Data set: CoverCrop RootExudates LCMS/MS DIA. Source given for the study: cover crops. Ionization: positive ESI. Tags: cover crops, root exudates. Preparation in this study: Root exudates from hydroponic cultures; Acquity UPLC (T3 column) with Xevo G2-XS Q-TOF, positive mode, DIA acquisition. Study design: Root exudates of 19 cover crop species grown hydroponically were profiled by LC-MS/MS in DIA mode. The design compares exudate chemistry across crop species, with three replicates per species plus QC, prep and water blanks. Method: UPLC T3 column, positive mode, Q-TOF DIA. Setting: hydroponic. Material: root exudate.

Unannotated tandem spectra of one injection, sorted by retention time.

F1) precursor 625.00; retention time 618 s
595.3813 100
551.3525 69
371.1629 61
507.3260 53
467.2057 42
463.2934 40
527.2624 39
340.3943 36
133.0868 36
279.0946 34
201.0469 32
160.0762 31
596.3860 31
365.1466 25
291.2342 25
485.2906 20
552.3569 20
98.9622 20

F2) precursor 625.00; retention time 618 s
595.3796 100
371.1629 97
340.3946 86
551.3500 79
507.3201 73
160.0761 44
527.2619 43
133.0864 42
201.0470 42
279.0939 42
467.2056 40
463.2854 40
365.1464 38
596.3826 31
485.2893 29
291.2328 28
529.3159 27
98.9620 23

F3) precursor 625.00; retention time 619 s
340.3947 100
371.1635 88
595.3782 71
551.3485 66
507.3185 65
463.2853 39
160.0764 38
133.0869 36
201.0472 35
279.0943 33
365.1467 33
485.2917 33
527.2625 30
419.2742 28
467.2075 28
529.3167 27
361.2723 26
341.3982 23

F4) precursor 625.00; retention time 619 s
340.3945 100
371.1630 80
551.3458 58
507.3158 54
595.3766 53
361.2721 36
279.0947 35
160.0764 35
463.2819 34
201.0471 33
485.2908 33
365.1464 31
529.3157 27
527.2622 27
133.0866 27
419.2755 24
341.3976 23
573.3431 20

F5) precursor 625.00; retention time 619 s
340.3944 100
371.1632 88
507.3142 55
361.2713 54
595.3750 50
551.3417 48
463.2882 46
279.0945 39
160.0760 38
485.2910 35
201.0469 35
365.1461 32
529.3171 31
527.2629 27
341.2674 25
419.2750 24
257.1083 24
341.3976 23

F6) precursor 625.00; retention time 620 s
340.3946 100
371.1630 99
361.2722 88
551.3417 62
595.3738 56
507.3130 56
160.0763 52
463.2877 52
341.2675 51
201.0470 42
279.0942 42
257.1076 38
485.2914 35
365.1458 35
529.3173 34
133.0871 29
256.1005 28
527.2631 27

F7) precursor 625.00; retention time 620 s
361.2722 100
371.1630 98
340.3940 86
341.2672 70
160.0764 56
551.3419 55
463.2967 50
507.3110 48
279.0941 48
257.1078 47
595.3717 45
201.0470 44
529.3165 33
365.1466 32
485.2913 32
256.1001 32
98.9621 26
573.3418 24

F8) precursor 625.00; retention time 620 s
361.2722 100
371.1627 85
341.2671 80
340.3944 65
160.0766 56
463.2983 55
257.1074 54
279.0941 46
201.0472 45
551.3433 44
256.1012 38
403.2455 36
595.3768 34
365.1468 32
98.9621 29
507.3052 27
376.3189 26
529.3167 25

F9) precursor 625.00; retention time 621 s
361.2721 100
341.2675 89
403.2465 88
371.1631 84
257.1081 60
160.0764 59
340.3947 59
463.2989 54
279.0943 50
201.0474 47
507.3192 45
256.1009 37
376.3188 36
487.2316 36
595.3720 34
98.9619 31
438.2873 28
365.1467 28

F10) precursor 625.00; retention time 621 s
403.2455 100
361.2715 63
341.2664 53
371.1627 50
257.1072 39
160.0764 38
279.0933 37
201.0471 32
507.3233 32
463.3010 32
340.3942 31
487.2316 31
479.2631 27
385.2924 26
256.1014 25
376.3185 24
404.2498 23
98.9618 21

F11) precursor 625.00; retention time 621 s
403.2459 100
361.2719 40
341.2668 34
371.1619 30
385.2930 28
479.2627 28
160.0760 27
507.3260 26
279.0935 25
201.0471 24
487.2319 24
404.2486 23
257.1073 22
340.3947 19
463.3023 19
438.2875 17
551.3505 15
256.1002 15

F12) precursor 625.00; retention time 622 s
403.2458 100
361.2722 37
385.2924 35
341.2668 31
479.2634 31
487.2318 25
160.0762 24
371.1624 24
404.2495 24
507.3277 23
279.0944 22
201.0467 19
257.1073 18
438.2875 17
551.3548 16
463.2996 14
98.9620 13
340.3947 13

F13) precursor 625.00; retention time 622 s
403.2460 100
385.2928 55
361.2716 39
341.2671 36
479.2628 35
487.2319 29
160.0761 25
279.0941 25
201.0472 24
371.1625 22
507.3260 22
404.2500 21
438.2867 21
551.3544 20
399.2736 17
407.2408 17
257.1074 16
98.9616 15

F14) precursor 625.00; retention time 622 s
385.2925 100
403.2462 97
341.2670 56
407.2411 54
361.2718 50
479.2636 46
487.2307 44
160.0760 38
279.0943 35
438.2882 34
201.0471 31
371.1620 30
551.3554 29
507.3282 29
399.2749 25
461.1426 23
98.9621 22
595.3801 22

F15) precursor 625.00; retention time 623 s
385.2928 100
407.2409 87
403.2461 52
341.2664 45
361.2717 43
487.2315 41
160.0761 35
479.2639 34
201.0468 32
438.2879 31
279.0938 31
551.3550 26
371.1634 23
507.3286 23
98.9618 22
386.2968 21
595.3795 21
408.2437 18

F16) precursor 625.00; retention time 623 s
407.2403 100
385.2928 80
341.2666 33
361.2713 33
487.2310 30
201.0475 28
279.0940 28
160.0761 27
438.2864 27
408.2439 23
429.3184 23
479.2622 19
595.3817 19
403.2460 18
551.3544 18
98.9617 17
371.1626 16
386.2954 15

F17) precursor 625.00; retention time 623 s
407.2411 100
385.2925 61
429.3181 32
361.2723 26
341.2670 24
487.2320 22
438.2875 22
160.0758 21
279.0939 21
408.2449 21
201.0470 20
455.2415 15
595.3809 15
98.9620 14
355.2823 14
386.2958 12
551.3553 12
371.1625 12

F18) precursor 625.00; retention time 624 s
407.2407 100
385.2935 58
429.3187 49
361.2719 25
279.0947 23
201.0470 22
438.2880 22
408.2448 22
455.2408 21
160.0762 21
341.2673 19
487.2318 19
443.3016 17
98.9617 15
355.2818 14
186.1858 12
386.2966 12
595.3810 11

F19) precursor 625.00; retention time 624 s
407.2407 100
429.3185 77
385.2924 66
455.2401 29
438.2879 29
279.0940 28
361.2714 28
201.0470 26
160.0760 23
443.2987 23
408.2440 21
487.2312 19
355.2823 18
98.9622 17
430.3224 17
341.2659 16
386.2963 13
438.7893 13

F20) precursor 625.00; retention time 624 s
429.3192 100
385.2931 78
407.2409 77
438.2874 34
455.2414 32
443.3039 30
279.0941 30
361.2716 29
201.0469 28
160.0763 27
430.3229 23
473.3448 23
98.9619 20
355.2825 19
487.2320 17
408.2443 17
595.3814 15
438.7889 14

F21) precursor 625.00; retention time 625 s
429.3192 100
385.2926 71
407.2408 42
473.3448 34
279.0942 30
201.0476 29
438.2873 28
160.0762 25
361.2717 22
430.3226 22
455.2410 21
98.9619 20
443.3001 20
355.2829 18
399.3085 15
386.2970 15
438.7894 14
133.0869 12

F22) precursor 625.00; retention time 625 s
429.3188 100
385.2926 68
473.3445 50
279.0941 33
201.0469 29
438.2872 28
160.0763 28
430.3224 22
407.2414 20
98.9615 19
361.2704 17
355.2822 16
399.3082 15
386.2954 13
455.2402 13
438.7890 12
257.1086 12
133.0865 12

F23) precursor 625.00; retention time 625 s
429.3183 100
473.3448 70
385.2925 62
201.0476 33
279.0941 32
160.0761 31
438.2867 30
487.3295 22
98.9619 22
430.3218 22
399.3089 20
355.2822 17
517.3700 16
474.3496 16
443.3338 16
386.2956 14
133.0872 13
438.7885 12

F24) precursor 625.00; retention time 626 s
429.3192 100
473.3450 74
385.2924 50
201.0470 31
160.0763 30
279.0938 29
438.2879 26
517.3714 26
487.3288 23
430.3227 23
443.3338 20
98.9621 20
309.2043 19
399.3084 18
355.2826 16
474.3491 16
438.7884 11
561.3978 11

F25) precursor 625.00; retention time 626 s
429.3193 100
473.3455 75
385.2932 41
517.3710 34
160.0758 28
279.0936 27
201.0472 27
309.2042 25
438.2873 22
487.3284 22
399.3080 22
430.3217 22
98.9620 19
474.3493 18
443.3326 18
355.2831 16
561.3984 15
133.0866 12

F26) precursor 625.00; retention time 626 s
429.3191 100
473.3450 68
517.3715 44
385.2925 29
309.2050 28
160.0760 28
279.0943 27
201.0469 26
430.3226 24
399.3080 22
438.2874 20
561.3973 19
443.3345 19
98.9618 18
487.3297 18
355.2829 16
474.3492 15
297.2402 14

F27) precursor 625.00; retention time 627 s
429.3196 100
473.3467 77
517.3731 48
98.9616 36
279.0948 34
309.2057 33
84.9600 32
561.3994 30
160.0757 29
399.3088 28
385.2944 28
201.0476 26
69.9938 24
438.2870 24
430.3255 23
297.2410 23
443.3351 23
100.0764 20

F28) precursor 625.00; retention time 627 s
429.3189 100
473.3451 91
517.3713 55
425.2149 43
561.3967 37
309.2047 34
160.0762 34
279.0941 33
399.3077 30
201.0472 29
455.2402 28
297.2401 28
443.3350 25
98.9615 22
430.3214 22
385.2928 21
487.3593 21
355.2824 21

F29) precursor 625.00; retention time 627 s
425.2149 100
473.3454 92
429.3189 85
517.3703 53
561.3976 43
455.2409 37
160.0760 32
279.0936 30
399.3079 30
443.3337 29
201.0466 29
297.2404 25
365.1935 24
355.2833 23
487.3585 22
430.3229 21
98.9619 21
605.4240 21

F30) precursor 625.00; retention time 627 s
425.2149 100
473.3450 47
429.3186 38
517.3717 31
561.3973 23
365.1941 23
455.2406 22
426.2178 20
160.0762 19
443.3343 17
279.0940 17
201.0468 16
399.3083 15
605.4226 15
133.0874 12
355.2828 11
474.3491 11
487.3603 11

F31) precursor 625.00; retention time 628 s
425.2147 100
473.3448 29
365.1940 22
426.2181 21
517.3716 21
429.3185 20
455.2411 18
561.3973 15
371.1433 13
443.3344 12
279.0937 12
160.0764 12
201.0469 12
399.3087 11
605.4233 10
370.1344 9
487.3606 7
355.2823 7

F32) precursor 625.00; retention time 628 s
425.2152 100
365.1941 22
473.3454 21
426.2188 21
517.3712 18
371.1423 16
455.2414 16
429.3190 13
370.1339 13
561.3976 12
443.3349 11
201.0473 9
399.3091 9
160.0760 9
279.0947 9
605.4234 8
341.2670 7
487.3611 7

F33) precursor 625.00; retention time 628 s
425.2145 100
365.1938 22
371.1417 21
426.2183 21
473.3446 19
455.2399 19
517.3708 17
370.1335 16
341.2664 16
561.3966 13
443.3339 11
429.3182 11
399.3081 9
279.0939 9
160.0757 9
201.0469 9
605.4228 9
487.3604 8

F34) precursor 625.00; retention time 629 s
425.2147 100
341.2666 37
455.2411 27
371.1419 26
365.1934 22
473.3454 21
370.1335 20
517.3705 20
426.2178 20
561.3975 17
443.3344 16
399.3085 13
160.0762 13
487.3610 13
605.4233 11
279.0942 11
429.3186 11
201.0471 11

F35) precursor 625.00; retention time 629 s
425.2148 100
341.2666 92
455.2405 47
371.1423 31
517.3719 29
473.3448 26
370.1341 26
561.3975 26
443.3350 26
399.3083 22
160.0761 21
365.1938 21
487.3602 20
605.4243 20
426.2182 19
279.0936 18
342.2704 17
201.0467 16

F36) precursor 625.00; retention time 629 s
341.2663 100
425.2143 41
455.2406 39
443.3347 22
517.3704 21
561.3973 20
487.3599 19
160.0758 19
399.3081 19
342.2701 18
473.3452 17
371.1418 17
279.0939 16
605.4229 15
370.1347 14
201.0471 14
531.3865 13
429.3191 11

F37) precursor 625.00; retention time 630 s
341.2664 100
455.2402 33
443.3338 22
399.3083 20
160.0762 19
342.2706 19
487.3599 18
425.2151 18
561.3977 17
517.3707 17
201.0465 15
279.0939 15
531.3856 14
605.4217 14
473.3449 13
376.3182 11
429.3187 11
257.1068 11

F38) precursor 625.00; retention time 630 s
341.2667 100
455.2405 32
443.3340 26
487.3598 22
385.2932 20
342.2702 20
160.0761 20
399.3082 20
531.3865 18
279.0940 18
561.3972 17
201.0473 17
376.3186 17
517.3712 16
257.1077 15
605.4235 15
575.4113 15
473.3443 13

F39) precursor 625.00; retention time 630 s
341.2667 100
385.2929 58
443.3336 38
455.2409 33
487.3604 31
376.3188 30
399.3078 26
531.3859 25
201.0472 24
160.0757 23
257.1068 22
279.0939 22
561.3967 20
575.4123 19
342.2711 17
605.4230 17
619.4371 16
517.3701 15

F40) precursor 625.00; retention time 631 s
385.2925 100
341.2670 49
443.3346 36
376.3186 36
487.3603 28
531.3867 22
455.2404 21
399.3089 20
279.0941 20
201.0473 19
575.4128 19
257.1074 19
160.0758 19
386.2958 19
619.4385 15
98.9617 13
561.3979 13
429.3187 13

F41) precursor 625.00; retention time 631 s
385.2926 100
376.3188 25
386.2964 22
443.3345 19
487.3605 17
341.2664 16
531.3866 13
279.0939 11
399.3092 11
201.0468 11
575.4134 11
160.0759 11
429.3188 10
455.2408 9
619.4382 9
257.1077 9
355.2823 7
98.9621 7

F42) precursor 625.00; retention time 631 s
385.2928 100
386.2962 20
376.3195 18
487.3615 12
443.3350 12
429.3195 11
531.3862 9
575.4136 8
201.0471 8
279.0942 8
160.0759 7
399.3087 7
619.4386 7
341.2666 6
355.2828 5
455.2407 5
98.9613 5
133.0869 4

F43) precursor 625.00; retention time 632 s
385.2928 100
386.2960 21
429.3191 18
376.3189 12
443.3350 10
487.3599 10
531.3864 8
160.0760 6
575.4126 6
399.3080 6
279.0943 5
201.0469 5
619.4378 5
355.2818 5
98.9619 4
430.3227 4
455.2399 4
133.0865 3

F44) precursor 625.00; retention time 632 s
385.2928 100
429.3192 36
386.2964 21
487.3608 11
376.3196 9
443.3348 9
531.3868 8
430.3226 8
575.4135 7
279.0937 6
160.0761 6
201.0470 6
619.4395 6
399.3086 6
355.2822 5
133.0870 4
473.3456 4
455.2408 4

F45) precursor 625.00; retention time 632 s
385.2928 100
429.3189 76
386.2963 21
430.3226 18
487.3613 12
531.3866 10
443.3347 10
575.4128 8
473.3452 8
160.0762 8
619.4393 7
399.3085 7
279.0942 6
355.2827 6
376.3191 6
201.0470 6
98.9621 5
133.0868 4

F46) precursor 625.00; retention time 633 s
429.3191 100
385.2928 58
430.3226 23
386.2964 12
473.3454 12
487.3613 8
443.3351 8
531.3867 8
575.4134 8
619.4384 6
160.0760 6
399.3085 6
279.0945 5
355.2827 5
201.0473 5
133.0871 4
98.9618 4
531.2594 3

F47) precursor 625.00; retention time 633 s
429.3189 100
385.2926 25
430.3228 22
473.3452 19
487.3612 6
531.3870 6
575.4132 6
443.3344 6
386.2962 5
619.4385 5
474.3482 5
279.0945 4
399.3086 4
201.0468 4
160.0761 4
355.2825 4
429.5287 4
133.0866 3

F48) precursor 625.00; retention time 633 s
429.3193 100
473.3456 35
430.3228 23
385.2928 11
474.3490 9
443.3351 5
517.3721 5
531.3869 5
487.3609 5
575.4131 5
619.4395 4
399.3095 4
279.0946 4
133.0873 4
160.0762 4
201.0470 4
531.2592 3
355.2833 3

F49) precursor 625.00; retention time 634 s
429.3193 100
473.3454 63
430.3227 23
474.3493 15
517.3719 12
385.2930 6
443.3348 6
487.3611 5
575.4135 5
531.3868 5
619.4402 5
133.0867 5
399.3082 4
279.0945 4
531.2593 4
201.0473 4
160.0761 4
355.2827 3

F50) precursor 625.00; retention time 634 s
473.3452 100
429.3189 88
517.3712 28
474.3491 25
430.3225 19
561.3980 7
518.3748 7
443.3343 7
487.3608 6
133.0867 6
531.2583 5
575.4120 5
619.4396 5
399.3088 5
531.3864 5
279.0940 5
201.0466 5
160.0761 4

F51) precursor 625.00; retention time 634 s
473.3453 100
429.3191 48
517.3715 43
474.3488 24
561.3975 13
518.3751 11
430.3224 10
133.0868 6
443.3348 5
531.2587 5
487.3605 5
531.3865 5
399.3076 4
575.4132 4
619.4388 4
279.0945 4
475.3517 4
160.0763 4

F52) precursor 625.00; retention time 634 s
473.3453 100
517.3713 67
561.3978 27
429.3189 27
474.3490 24
518.3752 18
605.4237 9
562.4014 7
133.0867 7
430.3220 6
443.3344 6
487.3610 6
531.2580 5
531.3862 5
279.0936 5
399.3086 5
201.0473 4
89.0599 4

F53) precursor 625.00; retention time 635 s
517.3714 100
473.3452 93
561.3976 54
518.3751 26
474.3488 24
605.4239 22
429.3187 17
562.4005 15
133.0868 11
443.3340 7
606.4274 7
487.3608 6
89.0601 6
531.2585 6
531.3864 6
533.3452 5
399.3086 5
575.4125 5

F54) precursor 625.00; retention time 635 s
517.3714 100
561.3975 74
473.3448 59
605.4238 39
518.3749 26
562.4009 22
474.3486 14
606.4271 12
133.0866 11
429.3188 9
443.3347 7
89.0600 6
487.3617 6
531.2585 5
531.3855 5
577.3716 5
177.1126 5
533.3463 5

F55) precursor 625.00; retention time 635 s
561.3973 100
517.3712 96
605.4233 66
473.3450 36
562.4006 28
518.3745 25
606.4271 20
133.0864 15
389.2670 9
474.3484 8
89.0599 8
443.3345 8
487.3599 7
177.1126 7
577.3716 7
429.3189 7
531.3862 6
531.2588 6

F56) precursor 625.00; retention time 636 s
561.3980 100
605.4239 83
517.3717 67
562.4008 29
606.4277 26
389.2667 18
518.3752 18
473.3457 17
133.0865 16
89.0602 8
443.3351 8
487.3612 8
177.1125 8
577.3729 7
621.3991 7
531.3867 6
575.4132 6
563.4028 6

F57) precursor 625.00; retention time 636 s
605.4238 100
561.3978 94
517.3716 45
389.2669 38
606.4277 31
562.4007 26
133.0866 19
518.3752 12
89.0601 11
177.1126 10
487.3611 9
443.3349 9
473.3449 9
621.3984 8
390.2701 8
531.3869 8
575.4130 7
577.3727 7

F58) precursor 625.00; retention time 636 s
605.4236 100
561.3972 72
389.2667 62
606.4271 30
517.3711 26
133.0863 21
562.4003 20
390.2701 14
177.1127 11
89.0598 11
443.3338 11
487.3606 10
531.3865 9
621.3996 9
575.4128 9
279.0938 9
201.0469 7
619.4396 7

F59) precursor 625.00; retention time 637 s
389.2672 100
605.4242 95
561.3979 56
606.4280 29
133.0867 24
390.2703 22
517.3713 17
562.4004 16
443.3343 14
487.3613 14
531.3875 13
89.0605 13
575.4136 13
177.1127 12
619.4401 12
279.0942 10
160.0760 10
399.3085 10

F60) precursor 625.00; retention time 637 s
389.2671 100
605.4245 57
561.3978 26
390.2704 22
133.0868 19
606.4273 16
487.3610 15
443.3342 15
531.3872 14
575.4135 13
619.4388 11
279.0943 11
201.0468 11
160.0765 11
177.1127 10
89.0602 10
399.3077 9
468.2980 8

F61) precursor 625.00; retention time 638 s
389.2668 100
433.2931 31
487.3607 31
443.3340 26
605.4227 25
531.3868 24
279.0947 24
575.4132 23
619.4397 22
390.2701 21
160.0768 21
201.0470 21
133.0868 19
399.3080 16
98.9617 14
355.2825 12
561.3980 12
177.1124 10

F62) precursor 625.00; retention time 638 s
389.2666 100
433.2930 100
487.3610 59
443.3344 48
531.3860 45
279.0938 45
575.4129 44
201.0466 44
619.4396 43
160.0760 39
98.9617 30
399.3090 29
133.0867 28
605.4249 24
434.2964 23
355.2842 21
390.2698 20
617.2155 17

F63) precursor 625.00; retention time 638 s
433.2924 100
201.0473 35
531.3865 34
487.3603 34
279.0938 33
575.4127 32
443.3356 30
160.0758 30
619.4396 30
389.2658 29
434.2961 23
98.9619 22
399.3075 19
133.0861 17
617.2167 14
355.2820 14
292.2634 12
301.0762 12

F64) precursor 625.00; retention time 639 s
433.2943 100
98.9619 39
279.0952 35
160.0765 31
201.0469 28
531.3890 27
487.3625 25
575.4147 25
434.2981 25
69.9941 24
619.4431 22
84.9601 22
443.3349 22
100.0766 19
399.3099 17
89.0601 14
100.9578 14
355.2836 13

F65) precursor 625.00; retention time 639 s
433.2925 100
160.0760 36
575.4139 33
279.0942 32
531.3864 32
487.3612 31
201.0471 30
619.4390 29
434.2967 26
477.3195 25
443.3353 25
98.9620 22
399.3080 18
355.2836 15
133.0871 15
533.3464 13
311.2554 12
577.3751 12

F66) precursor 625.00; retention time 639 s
433.2927 100
477.3186 61
160.0761 52
201.0471 44
279.0939 42
575.4125 37
531.3871 37
619.4398 36
487.3611 36
443.3352 30
98.9619 27
434.2959 23
399.3083 23
355.2842 19
311.2558 18
133.0867 17
533.3464 16
478.3223 16

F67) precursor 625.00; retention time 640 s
477.3192 100
433.2928 61
160.0760 52
279.0942 47
201.0471 45
619.4391 37
575.4135 36
487.3616 34
531.3877 33
443.3346 31
98.9619 29
478.3221 27
355.2823 21
399.3084 19
311.2547 17
133.0871 17
312.1130 16
304.2649 15

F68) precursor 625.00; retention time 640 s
477.3194 100
160.0759 41
279.0937 32
201.0472 30
478.3228 28
619.4388 24
575.4141 24
433.2928 23
443.3349 23
487.3618 22
531.3873 22
98.9622 21
521.3458 20
355.2815 16
311.2549 15
312.1142 13
399.3083 13
533.3475 13

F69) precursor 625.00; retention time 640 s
477.3189 100
521.3458 41
201.0469 36
279.0940 35
160.0767 34
478.3223 27
98.9618 19
443.3342 19
619.4395 19
575.4127 19
355.2828 18
487.3621 17
565.3723 17
531.3863 17
311.2554 14
301.0767 13
511.3349 13
257.1074 12

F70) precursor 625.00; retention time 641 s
477.3195 100
521.3458 74
279.0943 37
201.0473 36
160.0765 33
565.3712 33
478.3227 25
98.9622 23
355.2828 22
522.3501 20
443.3354 19
487.3617 19
619.4398 18
531.3878 18
575.4132 18
257.1080 17
617.2176 17
609.3979 16

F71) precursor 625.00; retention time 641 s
521.3452 100
477.3193 75
565.3714 64
279.0941 35
609.3974 32
201.0470 32
160.0760 31
522.3493 30
355.2820 27
617.2161 22
98.9619 22
487.3601 19
257.1066 19
566.3749 18
478.3217 18
575.4128 17
443.3349 17
619.4391 17

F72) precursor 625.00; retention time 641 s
521.3448 100
565.3713 79
609.3975 50
477.3187 34
279.0938 29
355.2823 29
522.3490 29
201.0469 28
160.0762 25
566.3752 24
98.9622 20
441.2652 20
617.2159 18
610.4020 18
133.0865 16
257.1068 15
531.3870 13
487.3600 13

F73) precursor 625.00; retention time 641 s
565.3716 100
521.3451 95
609.3973 74
355.2830 36
566.3750 31
279.0943 29
201.0473 29
441.2657 28
522.3489 27
610.4007 25
160.0760 25
133.0867 19
98.9620 19
477.3184 18
617.2171 18
575.2850 15
257.1065 15
399.3090 13

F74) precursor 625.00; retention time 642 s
565.3718 100
609.3980 89
521.3455 71
355.2825 34
279.0941 30
610.4007 29
566.3751 29
201.0472 27
160.0760 25
441.2655 24
133.0869 20
522.3500 19
98.9618 19
575.2850 19
399.3090 15
305.2487 13
257.1081 13
311.2552 12
